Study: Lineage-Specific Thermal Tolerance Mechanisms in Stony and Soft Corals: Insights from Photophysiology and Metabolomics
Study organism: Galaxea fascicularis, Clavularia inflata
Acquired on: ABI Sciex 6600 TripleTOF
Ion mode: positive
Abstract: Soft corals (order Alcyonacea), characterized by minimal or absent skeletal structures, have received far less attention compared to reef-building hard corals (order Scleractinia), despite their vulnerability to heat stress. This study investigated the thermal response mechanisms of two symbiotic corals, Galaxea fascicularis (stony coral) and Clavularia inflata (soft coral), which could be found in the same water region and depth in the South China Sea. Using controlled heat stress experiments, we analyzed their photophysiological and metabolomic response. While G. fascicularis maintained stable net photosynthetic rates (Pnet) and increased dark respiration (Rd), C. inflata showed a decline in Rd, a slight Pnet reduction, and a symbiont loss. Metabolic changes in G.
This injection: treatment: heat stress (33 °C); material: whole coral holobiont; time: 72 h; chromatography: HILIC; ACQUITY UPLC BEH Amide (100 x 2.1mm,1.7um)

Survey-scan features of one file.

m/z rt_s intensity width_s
441.005 281 8.1e5 22
104.103 281 4.5e6 8
126.077 281 3.5e6 10
98.096 281 1.4e6 5
230.114 281 7.8e5 5
315.195 282 1.7e6 5
283.027 282 7.9e5 18
228.134 284 1.2e6 5
128.071 285 1.5e6 4
118.086 286 7.6e6 8
98.071 286 5.5e6 8
126.077 286 4.9e6 7
177.076 286 1.3e6 7
272.164 286 1.2e6 5
99.067 286 1.0e6 17
177.066 286 9.2e5 7
115.087 287 7.3e6 5
97.076 287 4.3e6 7
409.244 287 9.8e5 3
203.103 287 8.9e5 7
162.076 287 8.9e6 5
88.076 287 4.9e6 3
204.123 287 3.3e6 3
135.067 287 1.8e6 7
125.071 287 1.5e6 13
192.123 287 1.3e6 6
73.076 287 7.9e5 7
156.032 288 2.1e6 3
179.074 288 8.6e5 5
148.097 289 4.7e6 3
219.145 289 3.5e6 3
218.150 289 1.8e6 2
107.053 289 1.4e6 5
82.065 289 9.9e5 8
190.107 290 6.7e6 3
200.051 290 1.7e6 4
290.219 290 1.7e6 3
400.076 291 1.3e6 4
500.245 291 1.3e7 3
160.081 291 4.3e6 5
260.098 292 6.7e6 6
299.091 292 4.4e6 5
413.176 292 3.7e6 5
409.716 293 7.3e6 4
417.154 293 7.2e6 5
489.260 293 5.9e6 4
497.250 293 5.8e6 4
142.086 293 3.3e6 12
569.806 293 1.7e6 3
276.075 293 1.7e6 3
656.338 293 1.5e6 3
410.217 293 6.5e6 3
417.705 293 5.7e6 5
648.351 293 3.3e6 3
429.155 293 2.0e6 4
333.202 294 1.0e7 5
102.055 294 8.5e6 10
283.114 294 5.7e6 7
112.076 294 2.3e6 11
357.142 295 9.4e6 9
322.194 295 4.2e6 5
560.266 295 3.7e6 4
659.344 295 3.2e6 4
84.081 295 1.2e6 7
303.192 295 2.8e6 8
355.184 295 2.5e6 7
343.174 296 4.8e6 11
160.116 297 6.4e6 11
201.069 297 2.5e6 3
196.133 297 1.5e6 5
116.107 298 2.1e6 13
325.173 298 1.6e6 4
156.113 299 5.3e6 5
113.107 299 2.1e6 4
158.081 299 2.0e6 12
218.150 299 1.7e6 7
1073.863 299 1.6e6 4
138.103 299 1.2e6 11
290.219 299 2.6e6 7
160.077 299 2.6e6 6
111.092 299 1.8e6 13
73.076 299 1.1e6 11
228.072 300 4.9e6 5
244.049 300 3.9e6 4
174.136 300 2.7e6 5
83.069 300 2.1e6 8
160.118 300 1.9e6 9
115.095 300 1.7e6 7
132.102 300 1.6e6 13
246.082 300 1.5e6 5
172.097 301 5.9e6 3
147.078 301 3.1e6 9
306.166 301 1.9e6 10
160.057 301 1.5e6 7
84.044 301 8.4e5 10
158.071 301 1.1e6 8
151.098 301 1.0e6 7
318.116 302 1.2e7 4
277.089 302 1.2e7 4
128.071 302 8.4e6 9
126.077 302 5.8e6 7
325.131 302 5.6e6 9
98.060 302 1.8e6 11
269.098 302 1.5e6 5
160.062 302 1.5e6 7
186.077 302 1.2e6 8
201.113 302 9.0e5 8
85.029 303 8.7e6 3
95.060 303 2.9e6 23
145.049 303 2.9e6 3
168.063 303 1.9e6 7
285.145 303 1.7e6 25
205.120 303 1.7e6 4
199.098 303 1.2e6 8
189.113 303 1.2e6 8
212.128 303 1.1e6 4
160.123 303 1.1e6 6
148.085 303 4.6e6 10
192.079 303 2.4e6 4
361.160 303 2.2e6 5
472.254 303 1.7e6 4
173.082 303 1.4e6 7
96.044 303 1.1e6 9
140.093 303 1.1e6 10
279.218 303 1.0e6 7
147.090 303 8.9e5 6
153.102 303 8.1e5 6
197.165 304 1.1e7 4
83.060 304 7.2e6 9
437.158 304 2.1e6 9
504.153 304 1.7e6 5
402.260 304 1.4e6 3
114.066 304 1.2e6 6
168.088 304 9.8e5 6
186.102 304 8.3e5 6
126.077 305 7.4e6 9
274.103 305 4.5e6 7
244.167 305 3.5e6 5
85.076 305 1.7e6 57
213.113 305 1.1e6 7
408.042 305 1.1e6 3
103.050 305 8.7e5 5
130.086 305 8.6e6 4
98.975 305 3.1e6 26
130.050 305 2.1e6 11
297.185 305 1.4e6 5
159.124 305 1.3e6 6
150.102 305 9.6e5 10
216.098 305 8.1e5 5
180.077 306 7.6e6 5
276.155 306 3.9e6 7
112.062 306 3.0e6 8
100.087 306 1.4e6 7
114.055 306 1.0e6 4
137.071 306 1.0e6 6
159.066 306 1.0e6 7
118.086 307 7.2e6 11
204.105 307 6.0e6 3
90.055 307 2.3e6 3
202.108 307 1.7e6 5
214.144 307 1.5e6 3
244.129 307 1.4e6 5
196.096 307 1.3e6 4
144.066 307 1.2e6 6
162.066 307 1.1e6 3
240.003 307 8.4e5 6
133.076 307 8.2e5 7
301.139 307 8.3e6 3
258.145 307 2.2e6 3
206.139 307 1.9e6 3
115.050 307 1.7e6 7
112.087 307 1.6e6 10
179.074 307 1.4e6 10
75.055 307 1.4e6 10
177.066 307 1.2e6 5
336.165 307 1.2e6 8
85.051 307 1.1e6 8
142.098 307 1.1e6 3
178.108 307 1.0e6 4
164.082 307 9.2e5 9
200.093 307 9.1e5 7
187.098 308 1.2e6 5
191.066 309 1.0e6 5
104.071 309 8.4e6 5
101.035 309 1.7e6 41
112.051 309 1.4e6 12
223.041 309 1.1e6 17
141.005 309 8.1e5 19
87.044 310 7.3e6 4
86.060 310 7.2e6 5
193.020 310 2.8e6 4
333.213 310 1.6e6 3
245.150 311 5.1e6 6
156.113 311 4.9e6 5
88.087 311 3.4e6 4
71.061 311 2.7e6 5
165.088 311 1.1e6 41
71.060 311 1.1e6 6
404.993 311 9.3e5 15
206.113 311 1.4e6 4
